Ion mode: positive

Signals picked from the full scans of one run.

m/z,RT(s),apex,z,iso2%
143.067,792,1.1e1,-,-
140.992,794,3.7e1,-,-
183.957,794,9.1e0,-,-
223.989,794,2.2e1,-,-
141.981,795,3.5e1,-,-
113.961,795,2.3e1,-,-
141.954,795,3.0e1,-,-
457.229,795,2.2e1,-,-
182.963,796,4.4e1,-,-
337.270,796,3.5e1,-,-
145.950,796,1.7e1,-,-
128.950,796,1.5e1,-,-
112.515,798,3.3e1,-,-
158.959,798,3.0e1,-,-
243.881,798,2.6e1,-,-
101.504,798,1.0e1,-,-
241.880,799,2.4e1,-,-
417.238,799,2.1e1,-,-
142.991,799,1.7e1,-,-
158.963,799,3.1e1,-,-
293.882,800,8.1e0,-,-
145.956,801,3.1e1,-,-
113.960,801,2.4e1,-,-
114.013,801,1.2e1,-,-
182.960,801,5.0e1,-,-
223.984,801,2.2e1,-,-
110.015,802,2.3e1,-,-
165.984,803,1.8e1,-,-
258.899,803,1.1e1,-,-
245.876,804,1.9e1,-,-
435.238,804,1.1e1,-,-
137.960,804,1.4e1,-,-
338.282,804,9.1e0,-,-
113.014,805,3.2e1,-,-
509.293,805,9.5e0,-,-
630.611,805,9.1e0,-,-
184.985,806,4.9e1,-,-
101.069,806,2.3e1,-,-
182.965,806,3.9e1,-,-
302.977,806,2.4e1,-,-
